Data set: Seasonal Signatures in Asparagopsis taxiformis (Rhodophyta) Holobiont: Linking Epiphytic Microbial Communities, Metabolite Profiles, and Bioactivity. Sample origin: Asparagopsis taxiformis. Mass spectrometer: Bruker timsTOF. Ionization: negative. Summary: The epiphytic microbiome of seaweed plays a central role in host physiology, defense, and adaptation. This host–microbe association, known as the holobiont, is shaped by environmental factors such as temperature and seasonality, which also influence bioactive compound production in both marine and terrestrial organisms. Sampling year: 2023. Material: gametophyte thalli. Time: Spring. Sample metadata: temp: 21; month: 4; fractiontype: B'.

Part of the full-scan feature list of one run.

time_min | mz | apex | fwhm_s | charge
0.26 | 174.9922 | 1.3e3 | 16 | -
0.32 | 143.9158 | 1.5e3 | 13 | -
0.42 | 304.6805 | 1.9e3 | 6 | -
0.53 | 246.8433 | 2.0e3 | 12 | -
0.53 | 184.9013 | 1.9e3 | 18 | -
0.53 | 326.7882 | 1.4e3 | 7 | -
0.56 | 166.8975 | 2.8e3 | 13 | -
0.56 | 520.5885 | 2.5e3 | 7 | -
0.56 | 372.8227 | 2.1e3 | 24 | -
0.56 | 224.8357 | 2.0e3 | 14 | -
0.56 | 255.2332 | 1.9e3 | 145 | -
0.59 | 156.8883 | 2.9e3 | 14 | -
0.59 | 342.6749 | 2.3e3 | 15 | -
0.59 | 344.6742 | 2.1e3 | 13 | -
0.59 | 154.8906 | 2.0e3 | 13 | -
0.65 | 238.8825 | 2.7e3 | 15 | -
0.65 | 337.7408 | 2.1e3 | 10 | -
0.65 | 312.8235 | 1.8e3 | 18 | -
0.67 | 186.8990 | 2.4e3 | 21 | -
0.76 | 398.6549 | 1.4e3 | 13 | -
0.78 | 184.8830 | 2.3e3 | 27 | -
0.88 | 138.8753 | 1.5e3 | 25 | -
1.00 | 204.8644 | 1.3e3 | 8 | -
1.01 | 201.0257 | 2.5e3 | 201 | -
1.25 | 334.8960 | 1.2e3 | 8 | -
1.29 | 328.8798 | 1.3e3 | 15 | -
1.34 | 122.9676 | 1.6e3 | 77 | -
1.44 | 158.9177 | 1.5e3 | 22 | -
1.46 | 302.7887 | 1.4e3 | 12 | -
1.51 | 174.9926 | 1.5e3 | 40 | -
1.61 | 160.9153 | 1.5e3 | 24 | -
1.68 | 294.9040 | 1.1e3 | 11 | -
1.72 | 394.8509 | 1.4e3 | 11 | -
2.08 | 302.6823 | 1.1e3 | 7 | -
2.37 | 174.9923 | 1.3e3 | 17 | -
2.38 | 294.9044 | 1.4e3 | 12 | -
2.69 | 304.6807 | 2.0e3 | 151 | -
2.69 | 160.9222 | 1.2e3 | 5 | -
2.83 | 394.8511 | 1.3e3 | 28 | -
2.93 | 302.6828 | 1.4e3 | 7 | -
2.93 | 350.6687 | 1.1e3 | 6 | -
2.95 | 352.6663 | 1.1e3 | 7 | -
2.99 | 162.9197 | 1.1e3 | 13 | -
3.00 | 160.9220 | 1.4e3 | 39 | -
3.18 | 255.2332 | 1.5e3 | 33 | -
3.18 | 164.8994 | 1.3e3 | 12 | -
3.32 | 394.8512 | 1.6e3 | 17 | -
3.35 | 306.6784 | 1.5e3 | 113 | -
3.39 | 138.8753 | 1.3e3 | 14 | -
3.43 | 302.6830 | 1.4e3 | 42 | -
3.50 | 328.8797 | 1.9e3 | 193 | -
3.53 | 186.8988 | 1.3e3 | 5 | -
3.55 | 308.8359 | 2.8e3 | 56 | -
3.60 | 164.8992 | 1.1e3 | 18 | -
3.64 | 306.8378 | 1.4e3 | 28 | -
3.65 | 138.8751 | 1.4e3 | 9 | -
3.69 | 310.8336 | 2.3e3 | 64 | -
3.69 | 294.8203 | 1.9e3 | 39 | -
3.69 | 194.8757 | 1.6e3 | 22 | -
3.69 | 252.7515 | 1.4e3 | 44 | -
3.70 | 394.8511 | 1.5e3 | 47 | -
3.89 | 250.7536 | 1.8e3 | 53 | -
4.00 | 272.8228 | 3.0e3 | 28 | -
4.01 | 372.8227 | 1.7e3 | 22 | -
4.03 | 292.8455 | 1.4e3 | 18 | -
4.05 | 400.8680 | 1.4e3 | 73 | -
4.14 | 136.8775 | 1.4e3 | 22 | -
4.17 | 418.6780 | 1.9e3 | 30 | -
4.19 | 236.8284 | 1.9e3 | 17 | -
4.19 | 330.8405 | 1.4e3 | 8 | -
4.23 | 240.8232 | 2.5e3 | 18 | -
4.23 | 312.9142 | 1.3e3 | 11 | -
4.27 | 304.6806 | 1.4e3 | 12 | -
4.27 | 255.2332 | 1.2e3 | 13 | -
4.30 | 420.1870 | 2.7e3 | 7 | -
4.30 | 340.7680 | 2.0e3 | 35 | -
4.34 | 230.8486 | 1.4e3 | 15 | -
4.36 | 314.7714 | 1.2e3 | 9 | -
4.38 | 338.7695 | 1.7e3 | 31 | -
4.38 | 286.7347 | 1.5e3 | 12 | -
4.40 | 308.7771 | 1.4e3 | 16 | -
4.41 | 354.7834 | 2.8e3 | 51 | -
4.41 | 201.0255 | 1.3e3 | 5 | -
4.43 | 352.7856 | 3.0e3 | 44 | -
4.47 | 286.7386 | 1.8e3 | 15 | -
4.51 | 396.8119 | 1.3e3 | 18 | -
4.53 | 295.7657 | 2.4e3 | 47 | -
4.53 | 212.8378 | 1.4e3 | 19 | -
4.62 | 144.9650 | 1.3e3 | 14 | -
4.70 | 330.8404 | 1.5e3 | 32 | -
4.70 | 348.7763 | 1.1e3 | 10 | -
4.72 | 140.9784 | 1.4e3 | 15 | -
4.81 | 250.7543 | 1.5e3 | 7 | -
4.86 | 253.1446 | 2.4e3 | 8 | -
4.86 | 264.8096 | 2.2e3 | 17 | -
4.86 | 222.8177 | 1.3e3 | 43 | -
4.88 | 386.7458 | 2.7e3 | 19 | -
4.88 | 136.8778 | 1.7e3 | 46 | -
4.88 | 255.2332 | 1.3e3 | 23 | -
4.91 | 346.7342 | 2.0e3 | 17 | -
4.91 | 376.7250 | 1.9e3 | 18 | -
4.91 | 266.8078 | 1.9e3 | 11 | -
4.91 | 390.7417 | 1.9e3 | 18 | -
4.91 | 186.8807 | 1.8e3 | 30 | -
4.91 | 344.7363 | 1.7e3 | 14 | -
4.91 | 558.5638 | 1.4e3 | 11 | -
4.91 | 296.6877 | 1.1e3 | 28 | -
4.93 | 344.7806 | 2.9e3 | 88 | -
4.93 | 138.8752 | 2.1e3 | 310 | -
5.00 | 144.9647 | 1.7e3 | 57 | -
5.00 | 164.8990 | 1.3e3 | 11 | -
5.02 | 418.6621 | 2.7e3 | 19 | -
5.04 | 428.8204 | 2.6e3 | 7 | -
5.04 | 154.1238 | 2.0e3 | 5 | -
5.04 | 182.9886 | 1.2e3 | 12 | -
5.07 | 430.8184 | 1.8e3 | 5 | -
5.07 | 398.8101 | 1.2e3 | 10 | -
5.11 | 474.7679 | 2.6e3 | 7 | -
5.11 | 472.7694 | 2.4e3 | 7 | -
5.16 | 299.0444 | 1.8e3 | 26 | -
5.18 | 230.8715 | 2.4e3 | 44 | -
5.18 | 103.0037 | 1.7e3 | 43 | -
5.20 | 379.0411 | 2.2e3 | 5 | -
5.20 | 222.8708 | 1.6e3 | 7 | -
5.20 | 288.7895 | 1.5e3 | 64 | -
5.22 | 221.0669 | 2.2e3 | 29 | -
5.22 | 328.7821 | 2.0e3 | 76 | -
5.25 | 414.6824 | 1.4e3 | 33 | -
5.27 | 229.1448 | 2.5e3 | 8 | -
5.27 | 622.5212 | 2.0e3 | 23 | -
5.27 | 241.0752 | 1.6e3 | 22 | -
5.27 | 292.7478 | 1.5e3 | 20 | -
5.27 | 454.5971 | 1.3e3 | 15 | -
5.29 | 436.6888 | 1.5e3 | 27 | -
5.29 | 450.7048 | 1.3e3 | 21 | -
5.29 | 240.7516 | 1.2e3 | 9 | -
5.31 | 600.5149 | 2.5e3 | 28 | -
5.31 | 276.8192 | 2.4e3 | 47 | -
5.31 | 762.3649 | 2.2e3 | 31 | -
5.31 | 618.5259 | 1.9e3 | 26 | -
5.31 | 422.6727 | 1.5e3 | 23 | -
5.33 | 388.6854 | 2.8e3 | 35 | -
5.33 | 472.6074 | 1.6e3 | 23 | -
5.33 | 266.8216 | 1.5e3 | 6 | -
5.33 | 598.5162 | 1.1e3 | 10 | -
5.35 | 764.3631 | 2.9e3 | 23 | -
5.35 | 604.5116 | 2.7e3 | 30 | -
5.35 | 766.3612 | 2.1e3 | 25 | -
5.35 | 261.0595 | 2.1e3 | 33 | -
5.35 | 224.8758 | 2.0e3 | 156 | -
5.35 | 306.7616 | 1.8e3 | 27 | -
5.35 | 160.9219 | 1.4e3 | 22 | -
5.35 | 452.5989 | 1.4e3 | 17 | -
5.35 | 768.3591 | 1.3e3 | 15 | -
5.37 | 620.5233 | 2.6e3 | 28 | -
5.37 | 340.9857 | 1.4e3 | 10 | -
5.39 | 312.7554 | 1.9e3 | 23 | -
5.43 | 500.1237 | 2.7e3 | 9 | -
5.43 | 440.1820 | 2.3e3 | 7 | -
5.45 | 274.8214 | 2.5e3 | 56 | -
5.50 | 235.1344 | 1.6e3 | 5 | -
5.54 | 292.8457 | 1.9e3 | 135 | -
5.55 | 380.7145 | 1.6e3 | 4 | -
5.57 | 354.7200 | 2.9e3 | 7 | -
5.57 | 356.7182 | 2.8e3 | 10 | -
5.59 | 500.6838 | 2.4e3 | 14 | -
5.59 | 502.6816 | 1.6e3 | 5 | -
5.62 | 396.8121 | 1.7e3 | 64 | -
5.66 | 226.8739 | 2.1e3 | 165 | -
5.66 | 378.7064 | 1.4e3 | 10 | -
5.68 | 498.6042 | 2.1e3 | 7 | -
5.69 | 500.6019 | 2.0e3 | 6 | -
5.69 | 396.6714 | 1.7e3 | 5 | -
5.69 | 548.5999 | 1.3e3 | 6 | -
5.69 | 164.8993 | 1.2e3 | 28 | -
5.71 | 195.1388 | 2.2e3 | 7 | -
5.71 | 546.6025 | 1.7e3 | 5 | -
5.73 | 235.1338 | 2.2e3 | 7 | -
5.73 | 290.8478 | 2.0e3 | 148 | -
5.73 | 239.1288 | 1.9e3 | 6 | -
5.73 | 398.8100 | 1.8e3 | 78 | -
5.73 | 576.5951 | 1.8e3 | 4 | -
5.73 | 250.7533 | 1.3e3 | 9 | -
5.74 | 332.8383 | 2.0e3 | 141 | -
5.76 | 500.6839 | 2.1e3 | 4 | -
5.76 | 161.1003 | 1.7e3 | 16 | -
5.76 | 502.6812 | 1.4e3 | 5 | -
5.78 | 330.8403 | 1.9e3 | 98 | -
5.81 | 438.8016 | 1.3e3 | 15 | -
5.83 | 394.8513 | 1.5e3 | 23 | -
5.85 | 166.9571 | 1.2e3 | 10 | -
5.86 | 372.7129 | 2.9e3 | 99 | -
5.86 | 162.9013 | 1.6e3 | 31 | -
5.93 | 190.1000 | 1.6e3 | 4 | -
5.95 | 328.8799 | 1.8e3 | 60 | -
5.97 | 380.7140 | 1.2e3 | 10 | -
6.00 | 626.0212 | 2.9e3 | 7 | -
6.00 | 518.0920 | 2.3e3 | 5 | -
6.04 | 140.9381 | 2.5e3 | 13 | -
6.04 | 255.1611 | 2.1e3 | 9 | -
